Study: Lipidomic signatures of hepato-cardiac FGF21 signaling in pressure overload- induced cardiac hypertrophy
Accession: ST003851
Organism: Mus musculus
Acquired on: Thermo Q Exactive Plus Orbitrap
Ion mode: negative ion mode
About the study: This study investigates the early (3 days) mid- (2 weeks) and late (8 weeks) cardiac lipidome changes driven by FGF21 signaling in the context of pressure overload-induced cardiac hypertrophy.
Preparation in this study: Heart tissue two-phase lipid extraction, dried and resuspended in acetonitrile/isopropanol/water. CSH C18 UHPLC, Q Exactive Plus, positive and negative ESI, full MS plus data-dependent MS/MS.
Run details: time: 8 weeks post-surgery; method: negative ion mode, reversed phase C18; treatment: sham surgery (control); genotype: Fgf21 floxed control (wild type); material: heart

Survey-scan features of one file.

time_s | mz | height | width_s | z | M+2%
1139 | 245.004 | 7.9e4 | 39 | - | -
1139 | 207.004 | 7.8e4 | 12 | - | -
1139 | 509.044 | 7.5e4 | 76 | - | -
1139 | 154.991 | 7.4e4 | 28 | - | -
1139 | 377.045 | 7.4e4 | 5 | - | -
1139 | 207.008 | 6.9e4 | 11 | - | -
1139 | 459.048 | 6.8e4 | 11 | - | -
1139 | 174.998 | 6.7e4 | 20 | - | -
1139 | 573.057 | 6.7e4 | 46 | - | -
1139 | 411.010 | 6.1e4 | 16 | - | -
1139 | 385.032 | 6.0e4 | 12 | - | -
1139 | 170.832 | 3.2e5 | 3 | - | -
1139 | 184.097 | 2.7e5 | 8 | - | -
1139 | 174.076 | 2.4e5 | 8 | - | -
1139 | 190.086 | 2.1e5 | 8 | - | -
1139 | 219.113 | 2.1e5 | 51 | - | -
1139 | 206.972 | 1.9e5 | 5 | - | -
1139 | 158.911 | 1.9e5 | 3 | - | -
1139 | 160.910 | 1.9e5 | 3 | - | -
1139 | 265.120 | 1.8e5 | 9 | - | -
1139 | 167.877 | 1.7e5 | 4 | - | -
1139 | 172.829 | 1.6e5 | 3 | - | -
1139 | 247.109 | 1.5e5 | 17 | - | -
1139 | 212.103 | 1.5e5 | 43 | - | -
1139 | 176.997 | 1.4e5 | 7 | - | -
1139 | 286.141 | 1.3e5 | 9 | - | -
1139 | 186.998 | 1.3e5 | 196 | - | -
1139 | 221.024 | 1.2e5 | 4 | - | -
1139 | 169.097 | 1.2e5 | 8 | - | -
1139 | 257.005 | 1.1e5 | 13 | - | -
1139 | 404.105 | 1.0e5 | 3 | - | -
1139 | 367.004 | 9.8e4 | 15 | - | -
1139 | 227.103 | 9.7e4 | 8 | - | -
1139 | 169.007 | 9.4e4 | 24 | - | -
1139 | 226.119 | 9.0e4 | 11 | - | -
1139 | 334.998 | 8.6e4 | 10 | - | -
1139 | 195.007 | 8.6e4 | 11 | - | -
1139 | 215.103 | 8.6e4 | 8 | - | -
1139 | 301.012 | 8.6e4 | 13 | - | -
1139 | 172.061 | 8.5e4 | 8 | - | -
1139 | 239.015 | 8.4e4 | 14 | - | -
1139 | 237.091 | 8.3e4 | 4 | - | -
1139 | 265.011 | 7.8e4 | 54 | - | -
1139 | 199.849 | 7.6e4 | 4 | - | -
1139 | 183.113 | 7.6e4 | 10 | - | -
1139 | 223.020 | 7.4e4 | 14 | - | -
1139 | 182.987 | 7.3e4 | 161 | - | -
1139 | 173.045 | 7.3e4 | 11 | - | -
1139 | 495.029 | 7.2e4 | 91 | - | -
1139 | 255.026 | 7.1e4 | 20 | - | -
1139 | 313.032 | 7.1e4 | 5 | - | -
1139 | 271.021 | 6.9e4 | 24 | - | -
1139 | 231.087 | 6.8e4 | 9 | - | -
1139 | 180.991 | 6.8e4 | 25 | - | -
1139 | 427.042 | 6.7e4 | 23 | - | -
1139 | 243.135 | 6.6e4 | 11 | - | -
1139 | 210.124 | 6.4e4 | 26 | - | -
1139 | 275.141 | 6.0e4 | 27 | - | -
1140 | 281.162 | 2.4e5 | 6 | - | -
1140 | 168.835 | 1.9e5 | 3 | - | -
1140 | 188.092 | 1.9e5 | 7 | - | -
1140 | 251.140 | 1.7e5 | 9 | - | -
1140 | 200.103 | 1.3e5 | 9 | - | -
1140 | 225.088 | 1.1e5 | 8 | - | -
1140 | 230.103 | 1.1e5 | 11 | - | -
1140 | 188.997 | 1.0e5 | 19 | - | -
1140 | 255.135 | 1.0e5 | 9 | - | -
1140 | 238.120 | 9.9e4 | 10 | - | -
1140 | 249.978 | 9.8e4 | 3 | - | -
1140 | 216.087 | 9.5e4 | 7 | - | -
1140 | 228.135 | 9.4e4 | 8 | - | -
1140 | 211.108 | 9.4e4 | 8 | - | -
1140 | 296.126 | 9.3e4 | 9 | - | -
1140 | 264.136 | 9.2e4 | 8 | - | -
1140 | 341.110 | 8.6e4 | 6 | - | -
1140 | 171.007 | 7.8e4 | 15 | - | -
1140 | 215.092 | 7.6e4 | 7 | - | -
1140 | 258.146 | 7.5e4 | 6 | - | -
1140 | 205.098 | 7.3e4 | 36 | - | -
1140 | 230.988 | 6.5e4 | 7 | - | -
1140 | 240.099 | 6.5e4 | 7 | - | -
1140 | 276.136 | 6.4e4 | 7 | - | -
1140 | 202.108 | 6.3e4 | 7 | - | -
1140 | 213.088 | 6.3e4 | 4 | - | -
1140 | 208.109 | 6.1e4 | 10 | - | -
1141 | 859.589 | 2.3e5 | 13 | 1 | 21
1141 | 199.108 | 1.8e5 | 6 | - | -
1141 | 209.093 | 1.4e5 | 10 | - | -
1141 | 223.108 | 1.2e5 | 9 | - | -
1141 | 201.087 | 1.1e5 | 8 | - | -
1141 | 237.124 | 1.1e5 | 6 | - | -
1141 | 234.125 | 1.0e5 | 8 | - | -
1141 | 843.594 | 9.8e4 | 11 | - | -
1141 | 191.082 | 9.3e4 | 28 | - | -
1141 | 166.050 | 7.2e4 | 20 | - | -
1141 | 240.135 | 7.0e4 | 8 | - | -
1141 | 153.066 | 6.9e4 | 15 | - | -
1141 | 233.129 | 6.8e4 | 15 | - | -
1141 | 246.125 | 6.5e4 | 9 | - | -
1141 | 183.077 | 6.1e4 | 11 | - | -
1141 | 839.620 | 6.0e4 | 4 | - | -
1141 | 213.124 | 1.8e5 | 6 | - | -
1141 | 227.140 | 1.7e5 | 8 | - | -
1141 | 267.135 | 1.3e5 | 9 | - | -
1141 | 241.119 | 1.3e5 | 9 | - | -
1141 | 206.129 | 1.3e5 | 7 | - | -
1141 | 280.167 | 1.2e5 | 7 | - | -
1141 | 207.113 | 1.1e5 | 16 | - | -
1141 | 395.246 | 9.1e4 | 8 | - | -
1141 | 269.151 | 8.8e4 | 8 | - | -
1141 | 295.178 | 8.7e4 | 8 | - | -
1141 | 165.066 | 8.0e4 | 9 | - | -
1141 | 214.119 | 8.0e4 | 6 | - | -
1141 | 239.140 | 7.0e4 | 7 | - | -
1141 | 197.092 | 7.0e4 | 8 | - | -
1141 | 253.156 | 6.5e4 | 6 | - | -
1141 | 306.183 | 6.3e4 | 5 | - | -
1142 | 182.093 | 1.1e5 | 7 | - | -
1142 | 220.109 | 8.7e4 | 14 | - | -
1142 | 185.092 | 8.3e4 | 8 | - | -
1142 | 224.104 | 8.2e4 | 9 | - | -
1142 | 230.114 | 6.9e4 | 6 | - | -
1142 | 175.050 | 6.5e4 | 32 | - | -
1143 | 242.115 | 9.7e4 | 9 | - | -
1143 | 316.948 | 8.0e4 | 7 | - | -
1143 | 250.120 | 7.7e4 | 7 | - | -
1143 | 158.892 | 3.4e5 | 9 | - | -
1143 | 248.961 | 1.6e5 | 5 | - | -
1143 | 249.125 | 1.2e5 | 11 | - | -
1143 | 184.108 | 6.6e4 | 14 | - | -
1146 | 236.930 | 3.1e5 | 6 | - | -
1146 | 159.974 | 2.9e5 | 13 | - | -
1146 | 233.930 | 2.1e5 | 11 | - | -
1146 | 234.929 | 1.9e5 | 14 | - | -
1146 | 230.931 | 1.7e5 | 14 | - | -
1146 | 235.931 | 1.2e5 | 15 | - | -
1147 | 238.932 | 1.3e5 | 13 | - | -
1147 | 156.980 | 1.3e5 | 21 | - | -
1147 | 232.929 | 1.1e5 | 13 | - | -
1147 | 369.000 | 9.0e4 | 21 | - | -
1147 | 160.973 | 8.9e4 | 21 | - | -
1147 | 159.978 | 8.9e4 | 24 | - | -
1147 | 221.986 | 6.2e4 | 23 | - | -
1148 | 243.953 | 1.6e5 | 42 | - | -
1148 | 174.887 | 8.8e4 | 27 | - | -
1148 | 291.045 | 6.8e4 | 8 | - | -
1149 | 160.885 | 2.9e5 | 11 | - | -
1149 | 397.890 | 8.1e4 | 12 | - | -
1151 | 219.878 | 3.3e5 | 8 | - | -
1151 | 216.879 | 2.8e5 | 8 | - | -
1151 | 221.878 | 2.2e5 | 10 | - | -
1151 | 193.926 | 1.3e5 | 12 | - | -
1152 | 218.877 | 2.2e5 | 49 | - | -
1152 | 340.941 | 1.4e5 | 20 | 1 | -
1152 | 312.887 | 7.2e4 | 20 | - | -
1152 | 381.945 | 6.4e4 | 12 | - | -
1153 | 185.910 | 7.7e4 | 36 | - | -
1153 | 356.915 | 8.1e4 | 19 | - | -
1153 | 183.855 | 7.6e4 | 28 | - | -
1154 | 203.940 | 2.9e5 | 17 | - | -
1154 | 222.840 | 9.8e4 | 26 | - | -
1157 | 219.878 | 3.6e5 | 9 | - | -
1157 | 158.081 | 2.9e5 | 10 | - | -
1159 | 176.912 | 6.7e4 | 15 | - | -
1159 | 155.886 | 4.2e5 | 11 | - | -
1161 | 160.885 | 2.7e5 | 10 | - | -
1162 | 221.878 | 2.2e5 | 17 | - | -
1162 | 178.858 | 8.1e4 | 8 | - | -
1163 | 330.858 | 1.7e5 | 13 | - | -
1167 | 201.940 | 3.0e5 | 6 | - | -
1167 | 178.858 | 1.1e5 | 5 | - | -
1168 | 155.886 | 3.8e5 | 4 | - | -
1168 | 219.878 | 3.6e5 | 6 | - | -
1169 | 210.848 | 6.6e4 | 3 | - | -
1170 | 158.885 | 4.2e5 | 4 | - | -
1170 | 158.081 | 3.3e5 | 19 | - | -
1174 | 216.853 | 2.3e5 | 30 | - | -
1174 | 178.858 | 1.0e5 | 7 | - | -
1176 | 176.858 | 6.2e4 | 6 | - | -
1176 | 210.848 | 6.1e4 | 4 | - | -
1179 | 258.901 | 2.6e5 | 41 | - | -
1180 | 159.884 | 4.0e5 | 5 | - | -
1182 | 155.886 | 3.7e5 | 3 | - | -
1182 | 178.858 | 1.2e5 | 20 | - | -
1182 | 176.858 | 8.0e4 | 3 | - | -
1184 | 210.848 | 7.3e4 | 11 | - | -
1184 | 176.858 | 7.0e4 | 6 | - | -
1186 | 155.886 | 3.3e5 | 6 | - | -
1188 | 159.884 | 4.0e5 | 7 | - | -
1189 | 158.885 | 3.7e5 | 8 | - | -
1189 | 176.858 | 6.8e4 | 8 | - | -
1190 | 158.081 | 2.9e5 | 6 | - | -
1191 | 155.886 | 3.3e5 | 3 | - | -
1192 | 180.972 | 1.5e5 | 29 | - | -
1193 | 158.885 | 3.3e5 | 3 | - | -
1196 | 158.885 | 3.4e5 | 3 | - | -
1196 | 218.877 | 1.7e5 | 3 | - | -
